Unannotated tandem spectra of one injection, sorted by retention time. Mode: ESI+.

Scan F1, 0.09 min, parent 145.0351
peak_list = {62.9296: 3, 78.9972: 2, 84.9598: 72, 97.0076: 6, 102.9702: 9, 103.9560: 2, 104.0085: 2, 120.9809: 3, 121.9662: 22, 122.0193: 100, 126.9556: 3}

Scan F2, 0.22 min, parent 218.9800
peak_list = {84.0809: 1, 84.9598: 3, 116.9882: 1, 134.9988: 3, 153.0093: 1, 162.9938: 3, 172.9780: 3, 182.9615: 1, 190.9886: 21, 191.9896: 3, 200.9728: 18, 201.9738: 3, 218.9836: 100}

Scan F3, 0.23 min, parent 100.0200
peak_list = {58.9982: 72, 59.9990: 6, 77.0086: 50, 78.0094: 4, 82.0139: 100, 83.0144: 6, 95.0189: 8}

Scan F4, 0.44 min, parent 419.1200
peak_list = {55.0269: 3, 84.0811: 35, 91.1037: 3, 128.0703: 4, 211.9954: 4, 273.2825: 4, 419.1163: 100}

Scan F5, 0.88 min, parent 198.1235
peak_list = {70.0654: 9, 74.0968: 56, 84.0807: 7, 89.0418: 9, 100.0759: 14, 112.0870: 5, 115.9641: 10, 119.0749: 6, 134.0967: 7, 174.9844: 6, 180.1131: 72, 198.1257: 100}

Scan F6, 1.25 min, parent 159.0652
peak_list = {55.9351: 12, 56.9430: 11, 57.0340: 22, 72.0448: 2, 72.0811: 2, 72.9374: 58, 76.9335: 4, 89.9404: 2, 90.9478: 32, 94.9439: 3, 106.9429: 4, 107.9509: 4, 108.9585: 2, 112.9670: 3, 113.9638: 100, 117.9594: 21, 125.9610: 4, 128.9505: 14, 130.9667: 9, 131.9743: 38, 135.9460: 5, 135.9707: 4, 136.9536: 3, 141.9588: 9, 146.9616: 8, 148.9774: 5, 153.9562: 3, 154.9908: 2, 159.0657: 12}

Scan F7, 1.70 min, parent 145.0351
peak_list = {62.9295: 5, 84.9599: 77, 85.9632: 3, 97.0075: 9, 102.9704: 12, 103.9557: 2, 104.0085: 2, 118.0651: 2, 121.9662: 15, 122.0193: 100}

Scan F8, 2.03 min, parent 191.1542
peak_list = {57.0236: 2, 105.0705: 4, 133.0656: 11, 139.9825: 4, 146.0607: 15, 167.9775: 16, 191.1542: 100}

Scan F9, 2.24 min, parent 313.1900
peak_list = {84.0810: 7, 84.9598: 6, 174.8997: 9, 188.0707: 10, 192.9112: 13, 248.9007: 36, 266.9112: 13, 313.1910: 100}

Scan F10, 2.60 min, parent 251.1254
peak_list = {70.0655: 8, 193.2115: 3, 196.0967: 3, 232.9274: 7, 234.1485: 13, 251.1253: 100}

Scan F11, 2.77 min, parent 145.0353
peak_list = {62.9297: 3, 84.9599: 42, 97.0081: 7, 100.1125: 3, 102.9707: 7, 103.9561: 2, 120.9809: 3, 121.9662: 30, 122.0194: 100, 145.0363: 2}

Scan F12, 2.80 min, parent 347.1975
peak_list = {72.0813: 6, 84.0814: 7, 86.9171: 7, 147.0921: 6, 180.1031: 9, 193.0258: 7, 213.0942: 6, 247.1461: 10, 347.1984: 100}

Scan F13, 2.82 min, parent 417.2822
peak_list = {70.0655: 7, 84.0805: 6, 121.9799: 4, 181.1599: 5, 208.9370: 4, 275.9428: 5, 310.3220: 5, 417.2834: 100}

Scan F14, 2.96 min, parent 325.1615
peak_list = {70.0656: 5, 84.0813: 5, 263.1618: 100, 307.1513: 12, 325.1594: 55}

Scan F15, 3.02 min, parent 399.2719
peak_list = {70.0658: 6, 88.9583: 6, 96.0811: 6, 231.9885: 7, 399.2738: 100}

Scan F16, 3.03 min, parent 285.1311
peak_list = {71.9801: 23, 100.9005: 23, 161.0741: 23, 210.9160: 24, 219.2577: 25, 224.7780: 24, 239.1555: 89, 285.1293: 100}

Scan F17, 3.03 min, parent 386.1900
peak_list = {55.0481: 5, 85.9979: 6, 128.8818: 7, 182.0497: 30, 194.0491: 52, 386.1872: 100}

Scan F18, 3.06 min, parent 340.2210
peak_list = {82.9634: 4, 147.8359: 5, 182.0501: 11, 208.0293: 5, 340.2228: 100}

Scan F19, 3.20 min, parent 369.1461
peak_list = {73.0958: 5, 154.8686: 6, 239.0836: 8, 369.1451: 100}

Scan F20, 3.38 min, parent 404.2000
peak_list = {56.0431: 2, 91.0872: 3, 116.1549: 4, 148.0733: 27, 202.0837: 100, 206.0305: 4, 267.7620: 4, 327.1683: 29}

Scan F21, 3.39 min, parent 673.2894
peak_list = {285.1601: 8, 343.1657: 28, 344.1734: 100, 345.1766: 11, 469.2593: 3, 548.2040: 2, 659.2379: 2, 673.2896: 11}

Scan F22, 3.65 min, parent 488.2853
peak_list = {110.0713: 9, 178.0978: 26, 184.1080: 9, 196.1081: 100, 197.1118: 3, 488.2875: 16}

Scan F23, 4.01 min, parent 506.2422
peak_list = {55.0054: 4, 77.9216: 5, 81.1161: 4, 84.9595: 6, 149.1026: 4, 229.7359: 5, 253.1918: 5, 263.9044: 4, 338.2057: 6, 401.1993: 19, 419.2108: 20, 437.2267: 6, 465.2189: 23, 483.2270: 100, 484.0266: 6, 484.2301: 10, 506.2419: 10}

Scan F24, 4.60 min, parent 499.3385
peak_list = {55.0748: 4, 75.0268: 10, 84.9456: 5, 90.9770: 32, 124.0347: 4, 124.0433: 22, 142.0267: 12, 416.2060: 6, 431.2792: 8, 453.2596: 33, 499.3420: 100}

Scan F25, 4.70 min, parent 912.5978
peak_list = {431.2764: 73, 432.2800: 13, 502.2968: 2, 503.2996: 6, 504.3121: 100, 505.3159: 15}

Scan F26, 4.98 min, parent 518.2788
peak_list = {77.9796: 5, 413.2360: 60, 414.9119: 7, 431.2457: 55, 432.2514: 9, 449.2579: 100, 450.2596: 14, 467.2689: 74, 495.2632: 12, 496.2639: 7}

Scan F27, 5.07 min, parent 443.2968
peak_list = {50.0260: 4, 60.8934: 5, 75.0264: 9, 81.0702: 9, 84.9181: 6, 90.1192: 6, 93.0701: 7, 95.0851: 7, 100.0757: 6, 107.0854: 6, 133.1016: 7, 135.1171: 9, 159.1184: 6, 161.1330: 10, 219.1750: 7, 242.3025: 7, 443.2970: 100}

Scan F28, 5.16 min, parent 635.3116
peak_list = {51.9385: 3, 91.9119: 5, 224.0598: 27, 331.1381: 15, 343.1410: 5, 349.1437: 100, 350.1450: 5, 367.1536: 26, 385.1438: 6, 456.2198: 6, 510.2285: 14, 524.9115: 4}

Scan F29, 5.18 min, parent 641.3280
peak_list = {83.9626: 2, 132.8317: 3, 135.8370: 3, 212.0659: 31, 224.0659: 100, 225.0697: 5, 315.1676: 24, 318.2538: 3, 337.1495: 70, 338.1553: 3, 349.1497: 10, 385.7924: 3, 397.1988: 3}

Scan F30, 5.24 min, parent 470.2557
peak_list = {80.9480: 6, 171.1389: 3, 429.2312: 37, 430.2348: 5, 447.2420: 100, 448.2453: 17, 470.2541: 2}

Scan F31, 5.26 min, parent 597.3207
peak_list = {56.8938: 4, 59.8949: 5, 91.9105: 5, 180.1020: 100, 228.1022: 32, 234.1527: 6, 341.1500: 5, 341.1844: 37, 342.1881: 7, 369.1820: 9, 390.2870: 6, 445.8507: 5}

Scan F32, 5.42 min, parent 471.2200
peak_list = {80.9480: 57, 91.9113: 7, 95.0857: 7, 114.9392: 5, 139.0108: 5, 165.0914: 8, 173.0718: 6, 211.1525: 7, 280.3499: 6, 413.2733: 6, 435.2484: 100, 447.2420: 31, 448.2496: 7, 465.2536: 13}

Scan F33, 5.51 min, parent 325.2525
peak_list = {79.0542: 2, 81.0702: 5, 93.0698: 3, 95.0856: 9, 105.0699: 10, 107.0856: 9, 109.1010: 4, 113.8773: 2, 119.0860: 3, 121.1014: 5, 133.1013: 3, 135.1167: 2, 145.1013: 36, 147.1169: 95, 148.1206: 3, 149.1325: 3, 159.1172: 8, 161.1329: 9, 165.1275: 10, 171.1169: 3, 175.1481: 2, 185.1324: 4, 187.1485: 3, 192.8095: 2, 197.1326: 10, 199.1480: 13, 211.1480: 4, 213.1642: 11, 215.1799: 8, 237.7479: 2, 255.2106: 3, 267.2127: 2, 307.2418: 37, 308.2458: 3, 325.2487: 100}

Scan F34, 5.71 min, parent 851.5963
peak_list = {86.0966: 100, 157.1332: 15, 185.1283: 34, 187.1448: 2, 197.1293: 9, 199.1811: 4, 225.1946: 3, 253.1922: 5, 268.1647: 4, 277.1309: 2, 298.2137: 15, 310.2116: 5}

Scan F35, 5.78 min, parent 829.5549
peak_list = {61.9030: 5, 110.9608: 5, 229.0502: 6, 295.0935: 7, 435.2498: 10, 436.2515: 11, 437.2642: 100, 438.2671: 13}

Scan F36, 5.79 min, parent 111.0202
peak_list = {69.0451: 2, 70.9423: 3, 72.9375: 3, 77.9991: 12, 86.9613: 2, 87.0042: 100, 88.0043: 32, 89.0020: 3, 90.9480: 2, 96.0095: 10, 97.0096: 21, 100.0113: 3}

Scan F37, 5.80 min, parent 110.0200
peak_list = {67.0547: 12, 77.9990: 10, 81.0703: 2, 87.0042: 100, 88.0045: 6, 96.0094: 11, 97.0097: 8}

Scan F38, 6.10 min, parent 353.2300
peak_list = {57.0467: 6, 80.9481: 27, 90.9766: 17, 143.0842: 8, 158.9639: 10, 325.3004: 9, 353.2305: 100}

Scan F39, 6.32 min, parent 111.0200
peak_list = {55.0548: 5, 56.9654: 2, 69.0703: 12, 72.9375: 3, 77.9991: 12, 87.0042: 100, 88.0043: 45, 89.0023: 4, 96.0096: 4, 97.0097: 27, 98.0072: 3}

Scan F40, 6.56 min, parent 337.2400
peak_list = {55.0547: 3, 64.9779: 19, 69.0703: 5, 123.0439: 100, 137.0601: 4, 163.0754: 6, 211.2047: 4, 215.8321: 4, 305.2123: 39, 306.2142: 4, 337.2383: 6}

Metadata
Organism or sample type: Rattus norvegicus
Acquired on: Q Exactive
Preparation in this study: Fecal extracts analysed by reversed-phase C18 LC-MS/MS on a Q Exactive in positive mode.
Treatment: prebiotic diet
Material: feces
Dataset: ONR Primary - Rat - fecal
MassIVE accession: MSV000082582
